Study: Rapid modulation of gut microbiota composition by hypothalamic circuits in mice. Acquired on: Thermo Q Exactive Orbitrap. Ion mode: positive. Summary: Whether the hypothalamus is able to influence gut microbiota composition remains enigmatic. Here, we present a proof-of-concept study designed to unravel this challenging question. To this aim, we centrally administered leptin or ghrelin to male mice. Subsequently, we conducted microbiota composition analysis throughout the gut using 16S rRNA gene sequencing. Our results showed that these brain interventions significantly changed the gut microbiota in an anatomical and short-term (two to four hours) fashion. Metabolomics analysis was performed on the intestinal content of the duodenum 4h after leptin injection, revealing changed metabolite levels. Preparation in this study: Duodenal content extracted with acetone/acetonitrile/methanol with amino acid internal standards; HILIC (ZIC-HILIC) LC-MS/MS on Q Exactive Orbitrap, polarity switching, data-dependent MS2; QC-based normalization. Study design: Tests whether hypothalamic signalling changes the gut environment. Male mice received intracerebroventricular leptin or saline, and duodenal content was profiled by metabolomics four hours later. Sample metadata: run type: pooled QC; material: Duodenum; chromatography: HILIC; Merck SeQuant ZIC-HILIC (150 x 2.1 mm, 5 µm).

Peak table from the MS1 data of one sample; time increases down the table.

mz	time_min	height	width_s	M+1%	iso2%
319.1395	10.84	1.4e5	19	-	-
274.8732	10.84	1.3e5	16	-	-
122.9188	10.84	1.3e5	13	-	-
189.0172	10.84	1.1e5	19	-	-
112.0757	10.84	1.0e5	41	-	-
114.8928	10.84	1.0e5	13	-	-
358.8341	10.84	9.3e4	13	-	-
82.9848	10.84	7.6e4	19	-	-
99.0552	10.84	4.1e4	19	-	-
79.9924	10.89	1.2e6	19	-	-
79.9711	10.89	5.0e5	19	-	-
80.0094	10.89	4.6e5	16	-	-
79.9932	10.89	4.4e5	19	-	-
79.9938	10.89	2.8e5	19	-	-
132.1430	10.89	4.3e4	22	-	-
117.1024	10.89	3.8e4	13	-	-
127.0213	10.94	1.5e6	10	-	-
80.0086	10.94	3.2e5	29	-	-
185.9598	10.94	3.1e5	13	-	-
103.0866	10.94	1.9e5	16	-	-
189.0523	10.94	1.1e5	22	-	-
79.9824	10.94	1.0e5	13	-	-
116.0749	10.94	9.8e4	13	-	-
147.0845	10.94	9.5e4	26	-	-
284.1602	10.94	9.2e4	38	-	-
68.0496	10.94	5.4e4	54	-	-
148.0038	11.00	7.4e5	16	-	-
310.1759	11.00	7.0e5	19	14	-
141.0659	11.00	6.9e5	13	-	-
157.0972	11.00	3.8e5	13	-	-
143.0814	11.00	2.0e5	26	-	-
132.1071	11.00	1.8e5	13	-	-
275.1599	11.00	1.2e5	13	-	-
413.2026	11.00	1.2e5	13	-	-
101.0791	11.00	5.8e4	19	-	-
418.2293	11.00	5.3e4	16	-	-
74.0601	11.05	1.5e6	16	-	-
160.0757	11.05	7.7e4	26	-	-
148.0968	11.11	1.4e6	13	-	-
162.0760	11.11	1.1e6	16	-	-
215.1389	11.11	6.3e5	13	-	-
152.0221	11.11	4.0e5	32	-	-
402.2345	11.11	3.7e5	10	-	-
347.1921	11.11	3.1e5	13	-	-
333.1763	11.11	3.0e5	22	-	-
432.2448	11.11	1.7e5	10	-	-
204.1342	11.11	1.6e5	45	-	-
276.1553	11.11	1.3e5	19	-	-
114.0550	11.11	1.3e5	54	-	-
145.1336	11.11	8.7e4	16	-	-
105.0423	11.16	1.4e6	22	-	-
213.1232	11.16	1.4e6	13	-	-
117.0658	11.16	5.9e5	13	-	-
120.0700	11.16	3.5e5	16	-	-
758.5690	11.16	2.7e5	19	-	-
502.2618	11.16	2.6e5	19	-	-
195.1227	11.16	1.2e5	35	-	-
111.0916	11.21	7.8e5	22	-	-
70.0652	11.21	4.6e5	10	-	-
239.1022	11.21	2.8e5	10	-	-
124.0726	11.21	2.5e5	19	-	-
160.0967	11.21	2.2e5	25	-	-
158.1175	11.21	1.9e5	29	-	-
107.0654	11.21	1.8e5	13	-	-
205.0970	11.21	1.6e5	42	-	-
304.1496	11.21	1.2e5	13	-	-
150.0770	11.21	1.1e5	54	-	-
153.1021	11.21	8.8e4	102	-	-
156.1383	11.21	8.6e4	113	-	-
222.1489	11.21	6.5e4	45	-	-
87.0785	11.27	9.1e5	13	-	-
90.0493	11.27	4.8e5	16	-	-
113.0710	11.27	1.9e5	48	-	-
201.1233	11.27	1.7e5	35	-	-
78.0672	11.27	1.3e5	25	-	-
120.0690	11.27	1.2e5	25	-	-
112.0887	11.27	8.5e4	22	-	-
109.0760	11.27	6.9e4	45	-	-
285.1277	11.32	8.6e5	13	-	-
175.1074	11.32	4.8e5	16	-	-
115.0504	11.32	3.4e5	13	-	-
83.0406	11.32	2.4e5	22	-	-
138.0489	11.32	2.0e5	16	-	-
329.3240	11.32	1.8e5	125	-	-
141.1022	11.32	1.6e5	38	-	-
357.3554	11.32	1.3e5	42	-	-
344.2275	11.32	1.1e5	32	-	-
374.2027	11.32	1.0e5	32	-	-
92.0369	11.32	9.9e4	51	-	-
87.0552	11.32	8.4e4	12	-	-
62.0603	11.37	9.8e5	16	-	-
67.0418	11.37	5.4e5	41	-	-
182.9851	11.37	5.3e5	35	-	-
245.1354	11.37	3.8e5	16	-	-
66.0340	11.37	3.1e5	103	-	-
372.3106	11.37	1.4e5	58	-	-
82.0526	11.37	1.3e5	205	-	-
139.0502	11.37	1.1e5	42	-	-
204.1230	11.37	9.1e4	32	-	-
205.1182	11.42	4.6e5	19	-	-
188.1281	11.42	3.4e5	16	-	-
60.0811	11.42	2.8e5	81	-	-
156.9637	11.42	1.7e5	19	-	-
74.0965	11.48	1.4e6	45	-	-
72.0809	11.48	7.8e5	38	-	-
122.0634	11.48	7.2e5	13	-	-
112.0229	11.48	5.6e5	13	-	-
70.0653	11.48	2.6e5	97	-	-
227.1250	11.48	2.1e5	19	-	-
83.0400	11.48	2.0e5	48	-	-
77.0913	11.48	7.8e4	116	-	-
96.0574	11.48	7.2e4	235	-	-
300.2012	11.48	5.3e4	13	-	-
102.0550	11.53	9.0e5	16	-	-
243.1827	11.53	7.9e5	16	30	-
171.0764	11.53	3.4e5	13	-	-
485.3583	11.53	3.0e5	16	-	-
353.3240	11.53	1.7e5	571	-	-
139.0866	11.53	1.5e5	29	-	-
124.0587	11.53	7.8e4	270	-	-
75.0553	11.53	6.5e4	13	-	-
160.1332	11.53	5.0e4	13	-	-
214.0061	11.58	7.8e5	10	-	-
122.0713	11.58	6.7e5	19	-	-
348.0701	11.58	6.0e5	42	-	-
129.0659	11.58	4.1e5	16	-	-
114.0620	11.58	3.8e5	29	-	-
144.0477	11.58	2.1e5	16	-	-
140.0685	11.58	9.9e4	42	-	-
106.9506	11.58	5.7e4	42	-	-
510.0118	11.64	8.6e5	10	-	-
370.0521	11.64	3.1e5	19	-	-
135.0028	11.64	1.6e5	23	-	-
105.0491	11.64	1.4e5	13	-	-
502.4976	11.64	1.2e5	67	-	-
80.9479	11.64	1.1e5	26	-	-
105.0363	11.64	9.5e4	23	-	-
122.0590	11.64	8.4e4	22	-	-
68.0496	11.64	7.2e4	58	-	-
222.1345	11.64	4.6e4	135	-	-
240.9670	11.69	1.1e6	16	-	-
199.9906	11.69	1.1e6	16	-	-
64.0178	11.69	1.1e6	13	-	-
104.9924	11.69	9.2e5	16	-	-
106.0394	11.69	8.8e5	16	-	-
105.0460	11.69	7.8e5	16	-	-
91.9800	11.69	7.5e5	16	-	-
65.0130	11.69	6.1e5	16	-	-
134.0188	11.69	5.5e5	13	-	-
64.0023	11.69	5.2e5	16	-	-
64.0295	11.69	3.4e5	13	-	-
105.0136	11.69	3.1e5	16	-	-
82.0264	11.69	2.4e5	16	-	-
392.0337	11.69	2.1e5	13	-	-
147.0842	11.69	1.1e5	29	-	-
85.0607	11.69	3.8e4	55	-	-
231.1702	11.75	1.2e6	16	-	-
105.0385	11.75	5.1e5	16	-	-
433.0925	11.75	3.5e5	10	-	-
90.9732	11.75	2.8e5	19	-	-
105.0703	11.75	2.2e5	16	-	-
158.9555	11.75	1.4e5	19	-	-
175.9543	11.75	1.2e5	23	-	-
159.0163	11.75	1.1e5	13	-	-
243.9414	11.75	8.5e4	23	-	-
165.1022	11.75	7.4e4	164	-	-
230.0956	11.80	6.5e5	13	-	-
252.0775	11.80	2.9e5	13	-	-
217.1045	11.80	1.5e5	32	-	-
259.0275	11.85	1.5e6	13	-	-
327.0150	11.85	9.8e5	13	-	-
391.9526	11.85	6.4e5	13	-	-
169.0583	11.85	2.5e5	10	-	-
324.2893	11.85	5.0e4	100	-	-
117.0658	11.91	1.3e6	16	-	-
77.0364	11.91	2.3e5	16	-	-
146.1652	11.91	1.9e5	61	-	-
76.0216	11.91	1.8e5	10	-	-
325.0429	11.91	1.2e5	16	-	-
142.1168	11.91	9.4e4	132	-	-
342.0693	11.91	7.0e4	13	-	-
81.0253	11.91	6.4e4	110	-	-
76.0351	11.91	5.6e4	16	-	-
109.0717	11.91	4.6e4	100	-	-
185.1284	11.91	4.4e4	42	-	-
114.0624	11.96	4.3e5	42	-	-
83.0408	11.96	1.7e5	19	-	-
236.1491	11.96	1.4e5	13	-	-
76.0574	11.96	1.2e5	13	-	-
160.1332	11.96	6.7e4	81	-	-
123.0917	11.96	6.3e4	52	-	-
95.0563	11.96	4.9e4	94	-	-
135.0791	11.96	3.1e4	42	-	-
74.0601	12.01	1.4e6	52	-	-
104.0706	12.01	1.3e6	35	-	-
150.0138	12.01	1.2e6	10	-	-
191.1026	12.01	5.2e5	13	-	-
166.0533	12.01	5.0e5	22	-	-
67.0418	12.01	4.8e5	32	-	-
116.0341	12.01	2.3e5	10	-	-
